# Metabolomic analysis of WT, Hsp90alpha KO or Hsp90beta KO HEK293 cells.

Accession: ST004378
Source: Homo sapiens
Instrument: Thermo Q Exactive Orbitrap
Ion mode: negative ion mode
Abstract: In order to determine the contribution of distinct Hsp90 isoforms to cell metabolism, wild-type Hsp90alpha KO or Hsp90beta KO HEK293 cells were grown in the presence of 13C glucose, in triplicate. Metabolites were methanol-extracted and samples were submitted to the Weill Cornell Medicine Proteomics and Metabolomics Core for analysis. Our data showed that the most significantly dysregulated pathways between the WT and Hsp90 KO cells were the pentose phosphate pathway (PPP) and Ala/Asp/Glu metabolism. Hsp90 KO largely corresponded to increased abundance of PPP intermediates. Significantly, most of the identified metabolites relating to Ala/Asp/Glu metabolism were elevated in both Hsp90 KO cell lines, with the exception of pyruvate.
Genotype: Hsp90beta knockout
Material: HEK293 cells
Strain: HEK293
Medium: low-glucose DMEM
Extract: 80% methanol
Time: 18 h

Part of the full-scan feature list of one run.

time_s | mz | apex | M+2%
1022 | 145.026 | 3.0e4 | -
1022 | 195.041 | 2.7e4 | -
1022 | 194.989 | 2.7e4 | -
1023 | 180.018 | 3.7e4 | -
1025 | 118.927 | 5.3e4 | -
1025 | 402.053 | 4.0e4 | -
1025 | 505.966 | 2.9e4 | -
1026 | 483.986 | 8.2e4 | -
1026 | 216.854 | 7.7e4 | -
1026 | 213.026 | 7.0e4 | -
1026 | 559.984 | 5.4e4 | -
1026 | 426.023 | 4.5e4 | -
1026 | 519.989 | 4.4e4 | -
1026 | 441.970 | 3.7e4 | -
1026 | 441.997 | 3.0e4 | -
1026 | 463.007 | 2.8e4 | -
1026 | 192.078 | 2.6e4 | -
1027 | 440.022 | 2.9e5 | 8
1027 | 364.026 | 1.5e5 | -
1027 | 424.047 | 1.0e5 | -
1027 | 685.106 | 6.4e4 | -
1027 | 446.030 | 5.7e4 | -
1027 | 641.138 | 5.0e4 | -
1027 | 538.000 | 4.6e4 | -
1027 | 440.009 | 3.7e4 | -
1027 | 358.018 | 3.6e4 | -
1027 | 321.153 | 2.9e4 | -
1027 | 90.011 | 2.7e4 | -
1029 | 418.040 | 2.1e5 | -
1029 | 498.006 | 1.1e5 | -
1029 | 663.120 | 1.0e5 | -
1029 | 165.067 | 5.4e4 | -
1029 | 362.031 | 5.1e4 | -
1029 | 139.017 | 4.8e4 | -
1029 | 400.003 | 4.5e4 | -
1029 | 158.127 | 3.6e4 | -
1029 | 140.024 | 3.3e4 | -
1029 | 80.018 | 3.0e4 | -
1029 | 424.035 | 2.8e4 | -
1029 | 216.051 | 2.8e4 | -
1030 | 462.004 | 1.6e5 | -
1030 | 240.051 | 1.5e5 | -
1030 | 222.028 | 5.6e4 | -
1030 | 581.965 | 3.9e4 | -
1030 | 207.009 | 3.7e4 | -
1030 | 386.008 | 3.6e4 | -
1030 | 463.979 | 3.2e4 | -
1030 | 109.030 | 2.7e4 | -
1030 | 190.999 | 2.7e4 | -
1031 | 203.023 | 9.4e4 | -
1031 | 272.883 | 4.1e4 | -
1031 | 278.926 | 3.9e4 | -
1031 | 176.035 | 2.8e4 | -
1031 | 170.082 | 2.7e4 | -
1032 | 110.025 | 2.7e5 | -
1032 | 121.031 | 6.6e4 | -
1032 | 603.946 | 2.8e4 | -
1032 | 196.062 | 2.7e4 | -
1032 | 324.075 | 2.7e4 | -
1032 | 141.067 | 2.6e4 | -
1034 | 164.047 | 1.3e5 | -
1034 | 192.911 | 3.1e4 | -
1034 | 123.028 | 2.9e4 | -
1034 | 144.111 | 2.8e4 | -
1034 | 173.046 | 2.5e4 | -
1035 | 128.018 | 3.6e4 | -
1035 | 136.048 | 2.6e4 | -
1040 | 122.025 | 1.8e5 | -
1040 | 127.001 | 1.7e5 | -
1040 | 260.924 | 4.1e4 | -
1040 | 342.966 | 3.6e4 | -
1040 | 135.030 | 2.9e4 | -
1042 | 263.035 | 9.9e4 | -
1042 | 143.021 | 4.9e4 | -
1042 | 140.010 | 3.4e4 | -
1042 | 276.941 | 2.6e4 | -
1042 | 192.042 | 2.5e4 | -
1043 | 105.019 | 2.2e5 | -
1043 | 163.025 | 4.6e4 | -
1043 | 219.007 | 3.5e4 | -
1043 | 176.035 | 2.6e4 | -
1044 | 178.062 | 9.0e4 | -
1044 | 118.970 | 6.7e4 | -
1044 | 259.927 | 4.2e4 | -
1044 | 119.039 | 3.6e4 | -
1044 | 250.948 | 3.3e4 | -
1044 | 141.023 | 3.0e4 | -
1044 | 100.986 | 2.9e4 | -
1044 | 238.910 | 2.7e4 | -
1044 | 416.854 | 2.6e4 | -
1044 | 94.981 | 2.5e4 | -
1044 | 280.962 | 2.5e4 | -
1046 | 198.918 | 2.8e5 | -
1046 | 246.981 | 9.4e4 | -
1046 | 364.961 | 8.6e4 | -
1046 | 204.971 | 5.8e4 | -
1046 | 143.991 | 5.1e4 | -
1046 | 378.885 | 3.7e4 | -
1046 | 292.958 | 3.4e4 | -
1046 | 274.887 | 3.0e4 | -
1047 | 181.009 | 1.5e5 | -
1047 | 280.921 | 1.2e5 | -
1047 | 318.877 | 9.1e4 | -
1047 | 263.013 | 6.5e4 | -
1047 | 256.991 | 6.2e4 | -
1047 | 320.913 | 5.2e4 | -
1047 | 381.009 | 3.3e4 | -
1047 | 274.904 | 3.2e4 | -
1047 | 142.996 | 3.1e4 | -
1048 | 99.006 | 2.8e5 | -
1048 | 258.926 | 2.8e5 | -
1048 | 282.958 | 2.1e5 | -
1048 | 283.029 | 1.4e5 | 14
1048 | 137.004 | 1.1e5 | -
1048 | 299.007 | 6.3e4 | -
1048 | 365.031 | 5.6e4 | -
1048 | 164.957 | 4.4e4 | -
1048 | 446.964 | 3.5e4 | -
1048 | 400.880 | 3.4e4 | -
1048 | 112.937 | 2.9e4 | -
1048 | 156.912 | 2.9e4 | -
1048 | 202.988 | 2.6e4 | -
1048 | 438.836 | 2.6e4 | -
1154 | 178.973 | 9.8e4 | -
1154 | 238.981 | 4.4e4 | -
1154 | 103.004 | 3.8e4 | -
1154 | 157.012 | 3.0e4 | -
1156 | 201.026 | 3.3e5 | 14
1156 | 146.966 | 1.6e5 | -
1156 | 254.959 | 4.2e4 | -
1156 | 116.929 | 3.6e4 | -
1156 | 181.947 | 3.2e4 | -
1161 | 117.019 | 2.6e5 | -
1162 | 83.025 | 3.0e5 | -
1162 | 88.004 | 7.0e4 | -
1162 | 102.020 | 6.4e4 | -
1162 | 84.009 | 6.1e4 | -
1162 | 103.004 | 6.0e4 | -
1162 | 116.035 | 3.9e4 | -
1162 | 111.020 | 3.7e4 | -
1162 | 74.025 | 3.3e4 | -
1162 | 109.041 | 3.0e4 | -
1162 | 174.992 | 2.9e4 | -
1162 | 89.996 | 2.6e4 | -
1164 | 88.988 | 5.1e4 | -
1165 | 72.993 | 9.5e4 | -
1165 | 106.041 | 9.3e4 | -
1165 | 194.947 | 8.4e4 | -
1165 | 78.959 | 7.2e4 | -
1165 | 99.020 | 7.1e4 | -
1165 | 113.036 | 6.6e4 | -
1165 | 89.024 | 6.0e4 | -
1165 | 112.986 | 6.0e4 | -
1165 | 92.025 | 5.9e4 | -
1165 | 107.025 | 5.9e4 | -
1165 | 86.025 | 5.7e4 | -
1165 | 176.936 | 5.2e4 | -
1165 | 155.002 | 5.0e4 | -
1165 | 87.009 | 5.0e4 | -
1165 | 122.036 | 4.9e4 | -
1165 | 125.036 | 4.6e4 | -
1165 | 191.020 | 4.2e4 | -
1165 | 138.020 | 3.8e4 | -
1165 | 136.052 | 3.8e4 | -
1165 | 146.046 | 3.6e4 | -
1165 | 108.020 | 3.5e4 | -
1165 | 159.965 | 3.4e4 | -
1165 | 174.947 | 3.4e4 | -
1165 | 90.020 | 3.1e4 | -
1165 | 132.946 | 3.0e4 | -
1165 | 110.036 | 2.9e4 | -
1165 | 82.030 | 2.8e4 | -
1165 | 73.030 | 2.7e4 | -
1165 | 112.004 | 2.7e4 | -
1165 | 169.062 | 2.5e4 | -
1172 | 217.003 | 1.9e5 | -
1172 | 201.026 | 1.1e5 | -
1172 | 174.992 | 3.2e4 | -
1173 | 98.025 | 3.0e5 | -
1173 | 75.009 | 2.1e5 | -
1173 | 84.009 | 6.8e4 | -
1173 | 102.020 | 6.5e4 | -
1173 | 116.035 | 5.2e4 | -
1173 | 86.025 | 4.3e4 | -
1173 | 92.025 | 4.2e4 | -
1173 | 111.020 | 4.2e4 | -
1173 | 107.025 | 4.2e4 | -
1173 | 103.004 | 4.1e4 | -
1173 | 96.009 | 4.0e4 | -
1173 | 88.988 | 3.5e4 | -
1175 | 106.041 | 8.4e4 | -
1175 | 109.041 | 6.7e4 | -
1175 | 155.002 | 4.6e4 | -
1175 | 78.959 | 4.0e4 | -
1175 | 122.036 | 3.5e4 | -
1175 | 99.006 | 2.6e4 | -
1175 | 82.030 | 2.5e4 | -
1178 | 159.965 | 2.7e4 | -
1179 | 98.025 | 1.6e5 | -
1179 | 75.009 | 1.5e5 | -
1180 | 133.014 | 1.3e5 | -
1180 | 194.947 | 1.1e5 | -
1180 | 191.020 | 1.1e5 | 24
1180 | 176.936 | 7.5e4 | -
1180 | 146.966 | 5.3e4 | -
1180 | 181.947 | 5.2e4 | -
1180 | 216.928 | 4.6e4 | -
1183 | 119.035 | 3.3e5 | -
1188 | 72.993 | 3.2e5 | -
1188 | 88.988 | 1.9e5 | -
1188 | 80.002 | 1.6e5 | -
1188 | 103.004 | 1.4e5 | -
1188 | 100.999 | 1.1e5 | -
1188 | 97.004 | 1.0e5 | -
1188 | 82.017 | 9.0e4 | -
1188 | 118.999 | 2.6e4 | -
1190 | 97.041 | 3.0e5 | -
1190 | 90.010 | 2.9e5 | -
1190 | 84.009 | 2.9e5 | -
1190 | 95.025 | 2.6e5 | -
1190 | 99.020 | 2.6e5 | -
1190 | 107.025 | 2.4e5 | -
1190 | 91.030 | 2.1e5 | -
1190 | 96.970 | 2.1e5 | -
1190 | 108.020 | 2.1e5 | -
1190 | 122.036 | 2.0e5 | -
1190 | 120.020 | 2.0e5 | -
1190 | 102.020 | 1.9e5 | -
1190 | 96.009 | 1.8e5 | -
1190 | 93.009 | 1.6e5 | -
1190 | 86.025 | 1.5e5 | -
1190 | 74.025 | 1.4e5 | -
1190 | 124.015 | 1.3e5 | -
1190 | 82.030 | 1.2e5 | -
1190 | 88.004 | 1.1e5 | -
1190 | 100.004 | 1.1e5 | -
1190 | 104.025 | 1.1e5 | -
1190 | 89.015 | 9.1e4 | -
1190 | 109.004 | 9.0e4 | -
1190 | 87.009 | 8.7e4 | -
1190 | 118.005 | 8.2e4 | -
1190 | 168.989 | 8.1e4 | -
1190 | 89.024 | 7.5e4 | -
1190 | 94.005 | 7.4e4 | -
1190 | 89.996 | 6.8e4 | -
1190 | 103.018 | 5.8e4 | -
1190 | 72.009 | 5.7e4 | -
1190 | 79.030 | 5.4e4 | -
1190 | 98.036 | 5.4e4 | -
1190 | 107.013 | 5.3e4 | -
1190 | 121.028 | 4.6e4 | -
1190 | 101.024 | 4.4e4 | -
1190 | 149.009 | 4.4e4 | -
1190 | 230.986 | 4.0e4 | -
1190 | 128.961 | 4.0e4 | -
1190 | 119.049 | 3.8e4 | -
1190 | 102.010 | 3.6e4 | -
1190 | 82.041 | 3.1e4 | -
1190 | 131.046 | 3.1e4 | -
1190 | 94.030 | 2.7e4 | -
1191 | 141.021 | 5.5e4 | -
1191 | 179.034 | 4.9e4 | -
1191 | 143.036 | 4.6e4 | -
1191 | 145.016 | 3.9e4 | -
1191 | 244.049 | 3.7e4 | -
1191 | 128.013 | 3.3e4 | -
1191 | 131.013 | 2.9e4 | -
1192 | 172.025 | 2.5e4 | -
1195 | 145.052 | 9.9e4 | -
1195 | 144.030 | 6.5e4 | -
1195 | 136.015 | 5.3e4 | -
1195 | 194.057 | 4.5e4 | -
1195 | 144.044 | 4.2e4 | -
1195 | 183.041 | 3.5e4 | -
1195 | 131.046 | 3.3e4 | -
1195 | 159.041 | 3.2e4 | -
1196 | 148.025 | 2.9e4 | -
1198 | 122.036 | 3.4e5 | -
1198 | 96.009 | 3.3e5 | -
1198 | 91.030 | 3.2e5 | -
1198 | 86.025 | 3.1e5 | -
1198 | 74.025 | 3.0e5 | -
1198 | 103.004 | 2.4e5 | -
1198 | 100.004 | 2.2e5 | -
1198 | 87.009 | 2.1e5 | -
1198 | 82.030 | 2.1e5 | -
1198 | 73.017 | 1.7e5 | -
1198 | 104.025 | 1.3e5 | -
1198 | 118.015 | 1.1e5 | -
1198 | 82.017 | 1.1e5 | -
1198 | 89.015 | 9.8e4 | -
1198 | 98.036 | 9.2e4 | -
1198 | 115.015 | 9.1e4 | -
1198 | 107.013 | 7.9e4 | -
1198 | 100.040 | 7.1e4 | -
1198 | 79.030 | 6.6e4 | -
1198 | 107.036 | 5.6e4 | -
1198 | 96.033 | 5.4e4 | -
1198 | 155.002 | 5.0e4 | -
1198 | 94.041 | 4.7e4 | -
1198 | 82.041 | 4.3e4 | -
1198 | 94.030 | 4.0e4 | -
1198 | 105.046 | 3.9e4 | -
1198 | 80.025 | 3.8e4 | -
1198 | 105.009 | 3.5e4 | -
1198 | 105.019 | 3.3e4 | -
1198 | 85.041 | 3.2e4 | -
1198 | 107.997 | 3.0e4 | -
1198 | 108.057 | 2.9e4 | -
1198 | 123.031 | 2.6e4 | -
1198 | 88.040 | 2.6e4 | -
